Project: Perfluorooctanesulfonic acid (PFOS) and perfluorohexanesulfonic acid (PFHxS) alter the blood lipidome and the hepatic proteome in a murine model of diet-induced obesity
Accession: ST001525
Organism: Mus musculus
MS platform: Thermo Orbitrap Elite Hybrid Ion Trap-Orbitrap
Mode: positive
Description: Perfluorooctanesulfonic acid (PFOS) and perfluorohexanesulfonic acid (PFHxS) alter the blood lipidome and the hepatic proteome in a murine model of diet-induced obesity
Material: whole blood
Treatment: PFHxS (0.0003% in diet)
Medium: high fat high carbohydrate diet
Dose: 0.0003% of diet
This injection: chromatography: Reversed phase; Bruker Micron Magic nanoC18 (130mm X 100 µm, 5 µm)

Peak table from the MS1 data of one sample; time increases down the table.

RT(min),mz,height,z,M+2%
23.04,499.275,1.1e3,-,-
23.04,379.180,9.8e2,-,-
23.04,604.354,8.2e2,1,-
23.04,560.328,6.7e2,-,-
23.07,543.301,2.5e3,1,-
23.07,479.246,1.1e3,-,-
23.09,495.197,9.2e2,-,-
23.09,681.228,6.6e2,-,-
23.12,413.215,7.4e2,-,-
23.12,476.769,7.3e2,2,-
23.14,692.406,3.7e3,1,-
23.14,457.264,3.7e3,2,-
23.14,675.380,2.0e3,-,-
23.14,569.315,8.0e2,-,-
23.14,525.288,6.9e2,-,-
23.17,696.438,9.6e3,1,7
23.17,679.411,4.1e3,1,-
23.17,465.778,2.2e3,2,-
23.17,701.393,1.8e3,1,-
23.17,697.362,1.5e3,1,-
23.17,449.121,8.6e2,-,-
23.17,547.332,8.5e2,-,-
23.17,523.805,7.6e2,-,-
23.17,503.306,6.9e2,-,-
23.19,468.255,1.3e3,-,-
23.19,474.291,7.7e2,-,-
23.19,476.238,6.9e2,-,-
23.23,450.873,1.0e3,-,-
23.23,395.204,1.0e3,-,-
23.25,411.235,9.2e2,-,-
23.25,473.214,7.8e2,-,-
23.31,838.838,1.3e3,-,-
23.31,389.062,7.0e2,-,-
23.31,522.113,6.8e2,-,-
23.35,412.746,6.6e2,-,-
23.42,496.304,1.2e3,-,-
23.42,399.246,9.0e2,-,-
23.47,763.432,4.0e3,1,-
23.47,487.791,3.9e3,2,-
23.47,430.914,2.8e3,-,-
23.47,609.309,2.1e3,1,-
23.47,404.202,1.2e3,2,-
23.47,401.724,1.0e3,-,-
23.47,604.354,8.6e2,-,-
23.47,537.858,8.3e2,-,-
23.47,424.897,7.6e2,-,-
23.50,780.459,9.5e3,1,11
23.50,479.278,5.7e3,2,-
23.50,382.220,3.2e3,2,-
23.50,390.733,3.1e3,2,-
23.50,587.327,2.9e3,1,-
23.50,631.353,2.8e3,1,-
23.50,785.414,2.6e3,1,-
23.50,543.301,2.0e3,-,-
23.50,501.260,1.9e3,2,-
23.50,611.161,1.4e3,-,-
23.50,379.916,1.2e3,-,-
23.50,730.827,1.1e3,-,-
23.50,401.193,1.1e3,-,-
23.50,560.327,9.0e2,-,-
23.50,521.257,6.5e2,-,-
23.52,633.143,3.7e3,1,-
23.52,490.269,2.1e3,1,-
23.52,393.211,1.9e3,2,-
23.52,498.782,1.6e3,2,-
23.52,642.384,7.2e2,-,-
23.52,451.230,7.0e2,-,-
23.55,498.251,1.1e3,2,-
23.55,974.574,6.5e2,-,-
23.57,353.193,1.3e3,-,-
23.59,740.464,3.8e3,1,13
23.59,362.222,9.0e2,-,-
23.59,745.419,8.6e2,-,-
23.59,591.359,6.7e2,-,-
23.63,723.437,2.1e3,1,-
23.63,549.782,9.6e2,-,-
23.63,490.770,9.5e2,-,-
23.66,601.355,9.4e2,-,-
23.66,472.114,8.6e2,-,-
23.66,485.272,6.5e2,-,-
23.68,541.269,8.2e2,-,-
23.68,608.847,7.3e2,-,-
23.70,465.282,1.3e3,-,-
23.73,430.888,7.1e3,-,-
23.73,432.885,6.6e3,-,-
23.73,428.891,3.6e3,-,-
23.73,434.882,2.8e3,-,-
23.73,454.867,1.5e3,-,-
23.73,450.873,1.1e3,-,-
23.73,456.864,8.4e2,-,-
23.75,452.870,2.7e3,-,-
23.75,520.264,1.7e3,2,-
23.75,558.296,8.7e2,-,-
23.78,542.277,1.2e3,-,-
23.81,566.888,1.7e3,-,-
23.81,825.469,1.3e3,-,-
23.81,781.443,8.6e2,-,-
23.84,501.291,9.1e3,2,-
23.84,509.804,7.1e3,2,-
23.84,512.282,4.2e3,2,-
23.84,870.499,7.2e2,-,-
23.84,410.223,6.7e2,-,-
23.86,415.224,2.1e3,2,-
23.86,523.273,2.0e3,2,-
23.86,518.317,1.6e3,2,-
23.86,632.357,7.1e2,-,-
23.89,824.485,3.7e3,1,13
23.89,412.746,3.5e3,2,-
23.89,404.233,2.5e3,2,-
23.89,520.795,1.8e3,2,-
23.89,587.327,1.7e3,-,-
23.89,829.440,1.2e3,-,-
23.89,423.737,1.1e3,2,-
23.89,423.207,1.1e3,2,-
23.91,675.380,2.1e3,-,-
23.91,807.459,1.8e3,1,-
23.91,426.215,9.9e2,-,-
23.99,563.282,1.2e3,-,-
23.99,571.796,1.0e3,-,-
23.99,384.236,9.7e2,-,-
24.02,393.298,5.5e3,1,-
24.02,784.490,1.8e3,1,-
24.02,767.464,9.8e2,-,-
24.02,382.015,9.1e2,-,-
24.02,760.220,7.4e2,-,-
24.04,580.309,1.1e3,-,-
24.04,360.032,1.0e3,-,-
24.04,396.130,8.4e2,-,-
24.07,356.073,2.1e3,-,-
24.07,582.786,1.1e3,-,-
24.07,591.359,6.9e2,-,-
24.07,392.749,6.8e2,-,-
24.09,572.297,1.0e3,-,-
24.09,382.220,7.0e2,-,-
24.14,531.817,1.1e4,2,-
24.14,542.808,3.3e3,2,-
24.14,542.277,2.0e3,2,-
24.20,391.209,7.6e3,1,-
24.20,534.295,5.3e3,2,-
24.20,545.286,2.7e3,2,-
24.20,540.330,2.7e3,2,-
24.20,467.261,1.9e3,-,-
24.20,351.217,9.2e2,-,-
24.26,651.866,1.9e3,-,-
24.28,434.759,4.2e3,2,-
24.28,868.511,1.7e3,-,-
24.28,675.379,1.7e3,1,-
24.28,445.750,1.3e3,-,-
24.28,719.406,1.3e3,1,-
24.28,587.327,1.1e3,-,-
24.28,851.484,9.9e2,-,-
24.28,443.273,7.7e2,2,-
24.31,426.246,3.2e3,2,-
24.31,437.237,1.8e3,2,-
24.31,394.228,9.9e2,-,-
24.31,369.122,8.2e2,-,-
24.33,381.188,3.1e3,1,-
24.33,448.228,1.3e3,2,-
24.33,974.813,6.5e2,-,-
24.35,560.871,2.2e3,-,-
24.35,702.863,1.4e3,-,-
24.35,604.799,1.1e3,2,-
24.39,585.295,1.6e3,-,-
24.39,593.809,1.6e3,2,-
24.39,602.322,1.1e3,2,-
24.39,677.396,9.2e2,-,-
24.39,596.287,8.4e2,-,-
24.44,431.225,2.2e3,-,-
24.44,414.762,9.2e2,-,-
24.44,828.516,8.2e2,-,-
24.44,461.877,6.8e2,-,-
24.48,564.821,4.7e3,2,-
24.48,392.288,1.0e3,-,-
24.50,556.308,8.8e3,2,-
24.50,562.343,4.8e3,2,-
24.50,567.299,3.7e3,2,-
24.50,564.290,3.1e3,2,-
24.50,913.521,1.3e3,-,-
24.50,423.199,7.8e2,-,-
24.53,869.495,1.3e3,1,-
24.53,585.797,8.7e2,-,-
24.53,686.410,8.0e2,-,-
24.55,515.891,2.1e3,-,-
24.61,413.077,1.6e3,-,-
24.61,393.188,7.4e2,-,-
24.61,350.987,7.2e2,-,-
24.64,456.773,2.7e3,2,-
24.64,626.813,1.5e3,2,-
24.64,384.236,1.2e3,-,-
24.64,467.763,9.1e2,-,-
24.64,655.122,7.5e2,-,-
24.68,448.259,2.7e3,2,-
24.68,409.220,2.5e3,-,-
24.68,615.822,2.4e3,2,-
24.68,607.810,1.6e3,-,-
24.68,596.132,1.2e3,1,-
24.68,465.283,9.5e2,-,-
24.68,459.250,9.4e2,2,-
24.68,618.299,8.9e2,-,-
24.68,470.241,8.2e2,-,-
24.72,624.335,1.5e3,2,-
24.72,468.265,1.0e3,-,-
24.76,584.357,6.6e3,2,-
24.76,589.312,4.6e3,2,-
24.76,957.547,1.3e3,1,-
24.76,1001.574,1.1e3,1,-
24.76,450.873,9.7e2,-,-
24.76,721.686,7.8e2,-,-
24.76,383.240,6.7e2,-,-
24.78,578.321,1.1e4,2,-
24.78,586.834,6.8e3,2,-
24.78,586.303,3.8e3,2,-
24.78,607.308,1.8e3,-,-
24.78,428.262,1.1e3,-,-
24.78,594.290,9.4e2,-,-
24.78,635.326,7.1e2,-,-
24.78,638.838,6.5e2,-,-
24.81,436.775,7.5e2,-,-
24.83,721.351,9.6e2,-,-
24.86,522.114,7.9e2,-,-
24.89,392.212,1.4e3,-,-
24.89,557.294,7.5e2,-,-
24.96,648.826,1.3e3,2,-
24.96,646.850,1.1e3,-,-
24.99,478.785,1.5e3,2,-
24.99,470.272,1.4e3,2,-
24.99,872.818,8.8e2,-,-
24.99,481.263,8.7e2,-,-
24.99,556.809,6.6e2,-,-
25.04,637.835,2.3e3,2,-
25.04,657.339,8.7e2,2,-
25.04,574.319,6.6e2,-,-
25.08,608.847,8.0e3,2,-
25.08,606.370,7.0e3,2,-
25.08,608.316,2.9e3,2,-
25.08,640.312,8.7e2,-,-
25.08,679.352,7.8e2,-,-
25.08,520.991,6.7e2,-,-
25.11,611.325,4.9e3,2,-
25.11,629.321,2.3e3,2,-
25.11,646.348,1.2e3,-,-
25.11,458.788,8.4e2,-,-
25.13,450.275,1.0e3,-,-
25.13,405.188,6.9e2,-,-
25.17,484.260,9.4e2,-,-
25.20,464.894,8.4e2,-,-
25.20,469.328,8.1e2,-,-
25.23,411.235,6.7e2,-,-
25.27,483.256,3.2e3,-,-
25.27,356.073,1.8e3,-,-
25.27,381.188,1.3e3,-,-
25.27,662.827,1.1e3,-,-
25.27,481.241,9.3e2,-,-
25.27,684.338,8.4e2,-,-
25.32,630.330,3.2e3,2,-
25.32,492.285,1.7e3,-,-
25.32,668.361,1.7e3,2,-
25.32,1045.601,7.6e2,-,-
25.32,527.069,6.6e2,-,-
25.35,630.860,8.7e3,2,-
25.35,628.383,8.3e3,2,-
25.35,633.338,4.9e3,2,-
25.35,384.236,2.9e3,1,-
25.35,651.335,2.6e3,2,-
25.35,500.799,1.6e3,-,-
25.35,362.254,1.2e3,-,-
25.35,406.218,1.1e3,-,-
25.35,439.230,8.1e2,-,-
25.35,638.316,7.4e2,-,-
25.38,670.839,1.5e3,2,-
25.38,662.325,1.4e3,-,-
25.38,481.277,8.7e2,-,-
25.40,659.848,2.0e3,2,-
25.40,521.118,8.4e2,-,-
25.40,776.374,7.7e2,-,-
25.40,653.292,6.8e2,-,-
25.46,645.849,1.9e3,-,-
25.46,781.824,1.6e3,-,-
25.46,472.287,1.2e3,-,-
25.46,453.246,8.5e2,-,-
25.49,430.888,9.3e3,-,-
25.49,432.885,6.5e3,-,-
25.49,428.891,4.2e3,-,-
25.49,434.882,3.2e3,-,-
25.49,452.870,3.2e3,-,-
25.49,454.867,2.5e3,-,-
25.49,450.873,1.6e3,-,-
25.49,456.864,1.2e3,-,-
25.49,480.801,9.8e2,-,-
25.49,685.845,8.4e2,-,-
25.49,436.880,7.4e2,-,-
25.52,775.706,1.1e3,3,-
25.52,682.864,7.7e2,-,-
25.52,608.210,6.7e2,-,-
25.55,650.898,4.7e3,2,-
25.55,360.032,7.1e2,-,-
25.58,644.360,1.2e4,2,-
25.58,655.351,4.1e3,2,-
25.58,652.343,2.5e3,2,-
25.58,673.348,2.3e3,2,-
25.58,787.841,1.7e3,-,-
25.58,1089.626,6.8e2,-,-
25.58,527.283,6.6e2,-,-
25.62,652.874,7.1e3,2,-
25.62,684.339,9.3e2,-,-
25.62,422.582,7.7e2,-,-
25.66,650.396,6.6e3,-,-
25.66,681.861,2.5e3,2,-
25.66,690.374,1.4e3,2,-
25.66,514.299,1.0e3,-,-
25.66,522.812,8.7e2,-,-
25.66,428.258,7.9e2,-,-
25.68,692.852,1.2e3,2,-
25.68,589.312,1.2e3,-,-
25.68,465.282,1.2e3,-,-
25.68,457.943,7.3e2,-,-
25.72,594.852,9.2e2,-,-
25.72,816.215,6.7e2,-,-
25.76,696.846,2.2e3,-,-
25.76,736.843,1.4e3,-,-
25.76,655.122,7.2e2,-,-
25.76,464.150,7.2e2,-,-
25.82,502.814,7.3e2,-,-
25.82,494.301,7.2e2,-,-
25.84,695.863,1.5e3,-,-
25.84,437.257,1.4e3,3,-
25.84,917.799,8.7e2,-,-
25.84,743.194,8.1e2,-,-
25.87,666.373,9.2e3,2,-
25.87,672.409,5.9e3,2,-
25.87,674.887,5.4e3,2,-
25.87,677.365,2.4e3,2,-
25.87,381.225,1.2e3,-,-
25.87,670.174,8.5e2,-,-
25.87,444.585,7.5e2,-,-
25.89,703.874,1.8e3,2,-
25.89,674.356,1.6e3,2,-
25.89,712.889,1.1e3,-,-
25.89,706.352,1.0e3,2,-
25.89,715.367,7.0e2,-,-
25.93,695.361,2.1e3,-,-
25.93,452.870,1.7e3,-,-
25.93,442.933,1.1e3,-,-
25.93,450.873,8.4e2,-,-
25.95,413.077,1.6e3,1,-
25.95,432.090,8.4e2,-,-
25.95,536.312,6.7e2,-,-
25.97,712.387,1.2e3,1,-
25.97,714.865,9.7e2,-,-
25.97,544.825,9.5e2,-,-
25.97,565.299,7.0e2,-,-
26.00,726.389,8.1e2,-,-
26.02,668.361,9.5e2,-,-
26.02,688.804,7.5e2,-,-
26.02,507.256,7.3e2,-,-
26.02,633.840,6.7e2,-,-
26.02,477.959,6.7e2,-,-
26.02,463.284,6.6e2,-,-
26.05,365.193,1.6e3,-,-
26.05,459.260,9.9e2,3,-
26.09,688.386,5.3e3,2,-
26.09,694.422,4.3e3,2,-
26.09,696.900,3.1e3,2,-
26.09,524.827,1.2e3,2,-
26.09,516.314,1.2e3,2,-
26.09,696.367,1.0e3,2,-
26.09,611.827,7.4e2,-,-
26.12,685.909,1.4e4,2,-
26.12,451.933,1.6e3,3,-
26.12,736.878,6.8e2,2,-
26.15,717.374,1.7e3,-,-
26.17,356.073,1.7e3,-,-
26.17,457.608,1.6e3,-,-
26.17,725.887,1.5e3,-,-
26.17,699.378,1.3e3,2,-
26.17,734.400,9.4e2,2,-
26.20,430.888,9.7e3,-,-
26.20,432.885,8.1e3,-,-
26.20,428.891,4.9e3,-,-
26.20,434.882,3.5e3,-,-
26.20,452.870,2.9e3,-,-
26.20,454.867,2.7e3,-,-
26.20,436.879,9.4e2,-,-
26.22,974.813,8.5e2,-,-
26.22,486.959,7.8e2,-,-
26.24,717.876,1.0e3,2,-
26.27,716.435,2.0e3,2,-
26.30,710.400,2.7e3,2,-
26.30,472.284,1.4e3,3,-
26.34,699.409,1.2e4,2,-
26.34,707.922,7.5e3,2,-
26.34,718.913,2.0e3,2,-
26.34,721.390,6.7e2,-,-
26.38,466.608,1.8e3,3,-
26.38,546.840,1.2e3,2,-
26.38,719.916,8.5e2,-,-
26.38,479.611,7.2e2,-,-
26.42,473.935,1.0e3,-,-
26.42,538.829,9.4e2,-,-
26.44,747.901,9.0e2,2,-
